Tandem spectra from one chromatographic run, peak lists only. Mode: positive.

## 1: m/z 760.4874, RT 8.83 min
m/z 760.487 : 100 / 133.086 : 1 / 694.447 : 1 / 89.060 : 1 / 716.455 : 1 / 758.498 : 1 / 694.946 : 1 / 144.077 : 1 / 716.954 : 1 / 177.112 : 1.

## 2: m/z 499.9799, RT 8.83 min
m/z 499.979 : 100 / 497.356 : 12 / 497.977 : 8 / 498.307 : 8 / 497.285 : 6 / 181.085 : 6 / 133.085 : 5 / 498.362 : 5 / 89.060 : 4 / 102.068 : 4 / 209.118 : 4 / 133.064 : 4 / 161.098 : 3 / 125.057 : 3 / 438.236 : 3.

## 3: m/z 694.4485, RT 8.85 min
m/z 694.447 : 100 / 133.086 : 1 / 177.113 : 1 / 89.061 : 1.

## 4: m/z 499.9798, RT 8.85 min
m/z 499.979 : 100 / 497.358 : 19 / 497.972 : 9 / 123.043 : 7 / 498.314 : 6 / 497.275 : 5 / 135.115 : 5 / 209.078 : 5 / 184.075 : 5 / 497.244 : 5 / 89.059 : 4 / 327.223 : 4.

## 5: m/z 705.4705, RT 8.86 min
m/z 672.435 : 100 / 672.936 : 71 / 673.439 : 26 / 702.436 : 14 / 673.940 : 12 / 702.937 : 11 / 133.086 : 10 / 703.437 : 9 / 705.473 : 7 / 144.077 : 5.

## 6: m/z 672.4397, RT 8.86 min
m/z 672.434 : 100 / 133.086 : 1 / 89.061 : 1.

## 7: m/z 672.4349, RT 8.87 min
m/z 672.434 : 100 / 133.086 : 1 / 89.059 : 1.

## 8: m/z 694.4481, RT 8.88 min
m/z 694.448 : 100 / 691.493 : 2 / 133.086 : 1 / 692.498 : 1 / 89.061 : 1.

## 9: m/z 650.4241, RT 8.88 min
m/z 650.421 : 100 / 133.086 : 1 / 177.112 : 1 / 647.465 : 1 / 89.060 : 1.

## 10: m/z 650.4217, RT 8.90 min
m/z 650.421 : 100 / 647.470 : 2 / 133.086 : 1 / 648.476 : 1 / 89.060 : 1.

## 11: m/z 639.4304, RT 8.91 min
m/z 606.394 : 100 / 133.086 : 88 / 89.061 : 73 / 606.901 : 73 / 144.078 : 65 / 377.214 : 59 / 636.397 : 56 / 177.113 : 53 / 607.395 : 43 / 333.185 : 38 / 636.897 : 36 / 166.090 : 32 / 637.395 : 29 / 283.263 : 26 / 421.239 : 26 / 311.296 : 25 / 221.136 : 21 / 188.102 : 21.

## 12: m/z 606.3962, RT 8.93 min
m/z 606.395 : 100 / 603.444 : 3 / 604.446 : 1 / 133.086 : 1 / 89.061 : 1.

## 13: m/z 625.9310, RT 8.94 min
m/z 623.032 : 100 / 622.030 : 23 / 624.034 : 18 / 541.010 : 7 / 540.009 : 6 / 133.086 : 6 / 89.060 : 5 / 184.075 : 4 / 177.112 : 4.

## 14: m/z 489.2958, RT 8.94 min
m/z 489.295 : 100 / 341.305 : 33 / 148.998 : 32 / 381.297 : 13 / 223.033 : 12 / 487.341 : 10 / 471.283 : 7 / 342.308 : 7 / 487.312 : 5 / 313.271 : 5 / 157.087 : 5 / 95.087 : 4 / 443.255 : 4 / 140.068 : 4 / 213.111 : 4 / 382.301 : 3 / 231.124 : 3 / 167.008 : 3.

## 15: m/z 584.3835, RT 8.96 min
m/z 584.382 : 100 / 133.086 : 2 / 397.369 : 1 / 89.060 : 1 / 177.113 : 1.

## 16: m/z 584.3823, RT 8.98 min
m/z 584.382 : 100 / 397.368 : 1 / 133.087 : 1 / 89.060 : 1 / 565.384 : 1 / 177.112 : 1 / 581.378 : 1 / 184.074 : 1.

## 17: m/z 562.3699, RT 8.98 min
m/z 562.369 : 100 / 559.418 : 5 / 560.420 : 2 / 133.086 : 1 / 89.061 : 1 / 177.112 : 1 / 310.311 : 1 / 282.280 : 1.

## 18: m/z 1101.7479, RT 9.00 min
m/z 1101.747 : 100 / 301.209 : 2 / 1099.668 : 1 / 1097.800 : 1 / 511.278 : 1.

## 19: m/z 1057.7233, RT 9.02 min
m/z 1057.721 : 100 / 1055.627 : 1 / 511.273 : 1.

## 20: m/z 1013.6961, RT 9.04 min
m/z 1013.696 : 100 / 1011.635 : 1 / 133.093 : 1 / 467.332 : 1.

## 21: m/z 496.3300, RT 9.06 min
m/z 496.329 : 100 / 133.085 : 2 / 89.060 : 1 / 140.068 : 1 / 493.351 : 1 / 177.114 : 1 / 494.567 : 1 / 494.356 : 1 / 493.828 : 1 / 124.080 : 1 / 313.275 : 1 / 481.261 : 1.

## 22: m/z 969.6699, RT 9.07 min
m/z 969.670 : 100 / 522.390 : 1 / 421.291 : 1 / 523.356 : 1 / 967.602 : 1 / 523.387 : 1.

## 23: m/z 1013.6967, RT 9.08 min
m/z 1013.696 : 100 / 421.293 : 4 / 522.392 : 1 / 1011.645 : 1 / 544.374 : 1 / 523.374 : 1 / 1009.623 : 1 / 587.559 : 1 / 508.469 : 1.

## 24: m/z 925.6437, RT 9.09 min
m/z 925.643 : 100 / 523.360 : 7 / 524.365 : 4 / 525.368 : 1 / 522.390 : 1 / 507.369 : 1 / 923.597 : 1 / 566.359 : 1 / 421.297 : 1.

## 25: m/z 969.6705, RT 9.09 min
m/z 969.669 : 100 / 439.340 : 1 / 523.361 : 1 / 551.387 : 1 / 549.378 : 1 / 967.642 : 1 / 550.381 : 1 / 421.292 : 1 / 522.388 : 1 / 967.594 : 1 / 966.636 : 1 / 965.712 : 1.

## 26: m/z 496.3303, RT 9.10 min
m/z 496.329 : 100 / 493.346 : 5 / 140.069 : 4 / 367.318 : 2 / 494.351 : 2 / 313.275 : 2 / 125.096 : 2 / 123.041 : 2 / 155.010 : 2 / 89.060 : 1 / 197.079 : 1 / 183.043 : 1 / 184.072 : 1 / 133.087 : 1 / 494.566 : 1 / 371.255 : 1 / 227.127 : 1 / 98.984 : 1.

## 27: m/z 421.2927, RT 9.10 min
m/z 421.292 : 100 / 155.010 : 10 / 405.296 : 5 / 97.066 : 5 / 98.985 : 5 / 419.193 : 3 / 419.286 : 2 / 419.352 : 2 / 199.110 : 2 / 195.107 : 2 / 115.074 : 2.

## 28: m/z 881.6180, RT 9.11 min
m/z 881.617 : 100 / 439.337 : 1 / 879.572 : 1 / 523.359 : 1 / 465.318 : 1 / 386.399 : 1 / 440.341 : 1 / 467.334 : 1.

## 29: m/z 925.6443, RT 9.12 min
m/z 925.644 : 100 / 523.360 : 7 / 524.365 : 3 / 507.365 : 1 / 923.591 : 1 / 525.372 : 1 / 522.395 : 1 / 505.354 : 1 / 508.370 : 1 / 439.337 : 1 / 350.380 : 1.

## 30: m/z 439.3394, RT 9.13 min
m/z 439.339 : 100 / 98.986 : 24 / 437.324 : 20 / 155.009 : 15 / 183.042 : 8 / 437.214 : 6 / 109.101 : 6 / 127.015 : 6 / 209.077 : 5 / 421.244 : 4 / 169.046 : 4 / 123.080 : 3 / 123.041 : 3 / 95.090 : 3 / 255.118 : 3 / 237.106 : 3 / 377.184 : 3 / 89.059 : 3.

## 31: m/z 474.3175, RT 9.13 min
m/z 474.316 : 100 / 349.270 : 9 / 181.086 : 4 / 471.349 : 3 / 197.083 : 3 / 95.050 : 2 / 472.362 : 2 / 137.059 : 2 / 237.106 : 2 / 155.009 : 2 / 385.270 : 2 / 471.308 : 2 / 350.274 : 1 / 98.986 : 1 / 271.127 : 1.

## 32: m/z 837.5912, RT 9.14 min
m/z 837.591 : 100 / 835.554 : 1 / 439.342 : 1 / 184.072 : 1.

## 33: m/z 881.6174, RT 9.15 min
m/z 881.617 : 100 / 523.359 : 2 / 524.361 : 1 / 386.399 : 1 / 879.595 : 1 / 879.535 : 1 / 521.347 : 1 / 878.573 : 1.

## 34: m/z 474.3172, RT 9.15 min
m/z 474.316 : 100 / 313.273 : 21 / 217.143 : 13 / 349.272 : 12 / 471.360 : 11 / 471.315 : 8 / 98.989 : 6 / 275.167 : 6 / 195.096 : 6 / 472.368 : 5 / 123.079 : 5 / 125.095 : 5 / 225.108 : 5 / 123.043 : 5 / 155.007 : 5 / 95.087 : 5.

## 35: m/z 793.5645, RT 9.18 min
m/z 793.564 : 100 / 184.074 : 5 / 791.530 : 1 / 439.341 : 1 / 435.311 : 1 / 437.324 : 1 / 790.518 : 1.

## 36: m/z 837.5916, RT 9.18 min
m/z 837.591 : 100 / 835.552 : 2 / 184.076 : 1 / 481.347 : 1.

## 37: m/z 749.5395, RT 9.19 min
m/z 749.539 : 100 / 747.467 : 1 / 184.073 : 1 / 746.493 : 1.

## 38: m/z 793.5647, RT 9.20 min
m/z 793.565 : 100 / 184.074 : 6 / 439.341 : 2 / 791.530 : 1 / 435.306 : 1 / 791.466 : 1.

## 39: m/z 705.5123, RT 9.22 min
m/z 705.513 : 100 / 703.454 : 2 / 542.443 : 1 / 184.074 : 1 / 381.297 : 1.

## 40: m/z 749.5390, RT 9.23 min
m/z 749.538 : 100 / 747.474 : 2 / 184.073 : 1 / 746.466 : 1.

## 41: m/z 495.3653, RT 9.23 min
m/z 495.366 : 100 / 493.351 : 37 / 184.073 : 9 / 367.318 : 8 / 493.306 : 7 / 155.010 : 7 / 140.994 : 6 / 441.358 : 6 / 335.257 : 5 / 181.086 : 5 / 147.115 : 5 / 127.013 : 5 / 183.041 : 4 / 105.071 : 4 / 195.098 : 4 / 341.312 : 4 / 211.097 : 4 / 95.086 : 4.

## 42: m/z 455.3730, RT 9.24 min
m/z 123.042 : 100 / 95.088 : 96 / 83.087 : 65 / 203.181 : 63 / 397.328 : 63 / 453.207 : 59 / 181.086 : 58 / 313.273 : 56 / 213.154 : 55 / 97.100 : 54 / 453.337 : 54 / 147.118 : 50 / 323.144 : 49.

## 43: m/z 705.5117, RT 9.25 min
m/z 705.512 : 100 / 703.479 : 3 / 542.446 : 1 / 702.460 : 1 / 184.074 : 1 / 540.461 : 1 / 158.082 : 1 / 449.323 : 1.

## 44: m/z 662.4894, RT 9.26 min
m/z 662.490 : 100 / 659.450 : 4 / 524.506 : 4 / 660.462 : 3 / 184.076 : 3 / 311.294 : 2 / 347.220 : 2 / 525.506 : 2.

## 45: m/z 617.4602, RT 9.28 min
m/z 617.460 : 100 / 540.006 : 34 / 477.990 : 12 / 558.016 : 11 / 475.995 : 8 / 455.989 : 8 / 393.972 : 6 / 413.976 : 6 / 317.173 : 5 / 415.972 : 5 / 331.954 : 4 / 615.427 : 4 / 351.962 : 3 / 289.945 : 3 / 353.954 : 2 / 290.929 : 2 / 287.951 : 2 / 391.978 : 2.

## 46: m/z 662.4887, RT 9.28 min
m/z 662.489 : 100 / 184.074 : 14 / 524.505 : 9 / 659.446 : 9 / 660.448 : 4 / 311.296 : 3 / 525.508 : 2 / 123.042 : 1.

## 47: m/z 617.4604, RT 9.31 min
m/z 617.461 : 100 / 540.006 : 43 / 477.989 : 15 / 558.016 : 15 / 455.990 : 10 / 475.994 : 9 / 393.972 : 9 / 413.977 : 6 / 415.973 : 6 / 317.173 : 5 / 331.954 : 5 / 351.962 : 4 / 615.431 : 4 / 289.944 : 3 / 541.000 : 2 / 311.951 : 2 / 269.935 : 2 / 373.965 : 2.

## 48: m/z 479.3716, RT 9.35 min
m/z 223.131 : 100 / 224.133 : 18 / 477.354 : 14 / 476.342 : 10 / 339.288 : 9 / 337.282 : 5 / 81.071 : 5.

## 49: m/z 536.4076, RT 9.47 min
m/z 364.394 : 100 / 533.379 : 32 / 365.396 : 24 / 382.403 : 20 / 536.401 : 20 / 534.386 : 15 / 249.109 : 11 / 518.398 : 8 / 383.408 : 7 / 462.377 : 6 / 282.283 : 5 / 155.012 : 5 / 519.402 : 5.

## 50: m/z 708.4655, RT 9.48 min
m/z 708.463 : 100 / 705.459 : 41 / 706.460 : 22 / 184.074 : 8 / 531.369 : 3 / 449.328 : 3 / 193.082 : 3 / 211.090 : 2 / 265.110 : 2 / 387.247 : 2 / 505.354 : 2 / 167.106 : 2 / 279.120 : 2 / 209.123 : 2 / 347.223 : 2 / 121.061 : 2 / 181.082 : 2 / 377.194 : 2.

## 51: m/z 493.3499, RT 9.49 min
m/z 493.350 : 100 / 491.365 : 12 / 490.359 : 5 / 165.090 : 5 / 197.021 : 4 / 449.237 : 4 / 140.995 : 4 / 170.978 : 3 / 145.104 : 3 / 339.324 : 3 / 396.389 : 2 / 490.305 : 2 / 235.130 : 2 / 477.346 : 2 / 124.939 : 2 / 203.180 : 2 / 107.087 : 2 / 181.084 : 2.

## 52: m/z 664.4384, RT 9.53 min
m/z 664.439 : 100 / 661.465 : 24 / 662.463 : 14 / 311.298 : 6 / 547.365 : 4 / 184.072 : 3 / 211.095 : 2 / 283.268 : 2 / 165.091 : 2 / 140.068 : 2 / 524.500 : 2 / 319.192 : 2 / 387.251 : 2 / 603.459 : 2 / 133.102 : 1 / 214.142 : 1 / 505.358 : 1 / 263.174 : 1.

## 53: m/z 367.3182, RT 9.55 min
m/z 367.316 : 100 / 209.081 : 13 / 311.295 : 13 / 365.192 : 5 / 309.279 : 4 / 365.158 : 4 / 223.096 : 3 / 307.149 : 3 / 193.085 : 3 / 181.084 : 3 / 324.330 : 3 / 83.086 : 2 / 265.104 : 2 / 305.131 : 2.

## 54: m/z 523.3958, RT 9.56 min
m/z 523.396 : 100 / 521.381 : 41 / 520.369 : 12 / 140.068 : 6 / 239.125 : 5 / 184.073 : 4 / 477.349 : 3 / 251.124 : 2 / 399.286 : 2 / 461.356 : 2 / 478.356 : 2 / 123.042 : 2 / 521.290 : 2 / 505.349 : 2 / 493.346 : 2.

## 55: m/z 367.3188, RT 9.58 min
m/z 367.319 : 100 / 311.294 : 12 / 309.280 : 7 / 209.077 : 6 / 365.303 : 5 / 223.094 : 4 / 365.196 : 4 / 169.084 : 3 / 279.154 : 3 / 95.087 : 2 / 267.002 : 2 / 107.084 : 2.

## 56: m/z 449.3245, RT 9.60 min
m/z 449.324 : 100 / 155.011 : 13 / 98.985 : 6 / 183.041 : 6 / 447.321 : 6 / 433.329 : 1 / 184.048 : 1 / 156.015 : 1.

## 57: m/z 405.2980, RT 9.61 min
m/z 405.297 : 100 / 149.058 : 27 / 155.011 : 26 / 98.985 : 25 / 123.042 : 9 / 183.062 : 9 / 136.998 : 6 / 197.077 : 6 / 255.120 : 5 / 123.113 : 5 / 97.064 : 4 / 163.074 : 4.

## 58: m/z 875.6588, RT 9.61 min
m/z 449.324 : 100 / 450.328 : 28 / 451.336 : 10.

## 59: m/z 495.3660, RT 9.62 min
m/z 493.351 : 100 / 223.130 : 62 / 495.362 : 58 / 449.242 : 29 / 170.979 : 28 / 493.230 : 17 / 211.010 : 10 / 224.135 : 9 / 95.087 : 8 / 492.375 : 8 / 211.094 : 8 / 109.104 : 6 / 124.938 : 6 / 145.103 : 6 / 137.060 : 6 / 193.082 : 6 / 147.118 : 6 / 179.105 : 6.

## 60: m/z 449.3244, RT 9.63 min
m/z 447.323 : 100 / 155.011 : 65 / 449.325 : 47 / 98.985 : 32 / 183.041 : 18 / 127.015 : 5.

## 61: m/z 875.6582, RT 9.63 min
m/z 449.324 : 100 / 450.328 : 26 / 451.338 : 15 / 447.326 : 5.

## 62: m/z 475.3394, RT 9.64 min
m/z 475.336 : 100 / 473.301 : 86 / 219.099 : 73 / 205.022 : 22 / 473.398 : 15 / 217.082 : 12 / 148.998 : 11 / 367.319 : 10 / 220.102 : 10 / 181.082 : 8 / 123.043 : 7 / 221.112 : 6 / 176.992 : 5 / 98.983 : 5 / 137.059 : 5 / 127.042 : 4 / 207.103 : 4 / 349.273 : 4.

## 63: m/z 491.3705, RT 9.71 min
m/z 235.131 : 100 / 491.371 : 58 / 489.351 : 20 / 488.333 : 15 / 236.133 : 14 / 488.834 : 11 / 233.114 : 6 / 449.240 : 4.

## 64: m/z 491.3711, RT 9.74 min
m/z 233.115 : 100 / 235.131 : 61 / 489.353 : 40 / 491.371 : 34 / 234.118 : 17 / 488.332 : 13 / 488.835 : 10 / 236.133 : 9 / 161.097 : 8 / 189.089 : 6 / 449.240 : 5.

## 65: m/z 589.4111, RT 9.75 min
m/z 587.548 : 100 / 589.408 : 63 / 333.168 : 39 / 587.427 : 35 / 233.116 : 29 / 377.303 : 28 / 587.399 : 25 / 335.181 : 16 / 334.171 : 6 / 378.309 : 5 / 235.125 : 5 / 558.018 : 5 / 331.154 : 4 / 157.086 : 4.

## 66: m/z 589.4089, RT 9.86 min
m/z 589.408 : 100 / 587.550 : 23 / 333.168 : 19 / 587.395 : 13 / 331.153 : 7 / 334.171 : 5 / 335.182 : 3 / 307.189 : 3 / 377.301 : 2 / 235.128 : 2 / 307.151 : 2 / 332.160 : 2 / 317.175 : 2 / 233.115 : 1 / 280.262 : 1 / 211.096 : 1 / 104.108 : 1 / 263.162 : 1.

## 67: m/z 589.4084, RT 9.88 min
m/z 589.408 : 100 / 587.549 : 12 / 333.168 : 10 / 587.396 : 8 / 331.152 : 5 / 334.171 : 3 / 377.301 : 2 / 233.116 : 2 / 335.183 : 2 / 558.022 : 2 / 307.188 : 2 / 235.130 : 2 / 104.107 : 1 / 281.136 : 1 / 95.085 : 1 / 533.380 : 1 / 315.161 : 1 / 317.176 : 1.

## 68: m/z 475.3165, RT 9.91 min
m/z 475.316 : 100 / 473.359 : 50 / 367.318 : 29 / 473.297 : 18 / 368.322 : 10 / 193.085 : 9 / 361.193 : 9 / 429.276 : 7 / 148.997 : 7 / 365.304 : 5 / 205.026 : 5 / 155.013 : 5 / 305.130 : 4 / 81.069 : 3 / 97.067 : 3 / 98.986 : 3 / 472.353 : 3.

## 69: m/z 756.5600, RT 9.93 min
m/z 756.560 : 100 / 184.074 : 3 / 753.519 : 1 / 501.282 : 1 / 503.302 : 1 / 594.507 : 1 / 754.539 : 1 / 754.504 : 1 / 502.338 : 1 / 576.492 : 1 / 601.515 : 1.

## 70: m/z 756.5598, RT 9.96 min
m/z 756.560 : 100 / 184.073 : 5 / 753.511 : 1 / 753.475 : 1 / 754.498 : 1 / 753.576 : 1 / 503.294 : 1 / 533.377 : 1 / 411.365 : 1.

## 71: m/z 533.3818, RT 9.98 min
m/z 533.381 : 100 / 531.368 : 2 / 249.109 : 2 / 262.254 : 1 / 277.140 : 1.

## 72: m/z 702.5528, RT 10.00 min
m/z 184.073 : 100 / 250.253 : 47 / 264.270 : 28 / 504.479 : 22 / 227.128 : 14 / 251.258 : 12 / 699.479 : 11 / 238.253 : 10 / 522.489 : 10 / 417.225 : 8 / 252.268 : 7 / 397.222 : 7 / 505.480 : 7 / 419.241 : 7 / 268.264 : 7 / 511.400 : 7 / 265.272 : 6 / 492.481 : 6.

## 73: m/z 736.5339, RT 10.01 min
m/z 736.531 : 100 / 554.513 : 20 / 733.493 : 14 / 282.280 : 11 / 184.073 : 10 / 734.493 : 10 / 555.518 : 7 / 572.524 : 6 / 264.269 : 4 / 300.289 : 4 / 283.284 : 3 / 573.536 : 2 / 477.353 : 2 / 272.259 : 2 / 533.377 : 2 / 265.256 : 2 / 479.369 : 2 / 536.514 : 2.

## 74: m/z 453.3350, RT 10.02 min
m/z 98.985 : 100 / 155.010 : 54 / 127.016 : 31 / 183.040 : 18 / 451.338 : 16 / 451.254 : 12 / 201.090 : 12 / 198.187 : 7 / 209.080 : 5 / 177.092 : 5 / 85.104 : 4.

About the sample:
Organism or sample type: Homo sapiens
Mass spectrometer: maXis
Study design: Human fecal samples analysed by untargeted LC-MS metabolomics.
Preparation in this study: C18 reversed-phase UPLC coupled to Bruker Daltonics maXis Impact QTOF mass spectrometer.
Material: feces
Method: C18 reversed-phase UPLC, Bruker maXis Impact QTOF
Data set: ONR - Human- QTOF
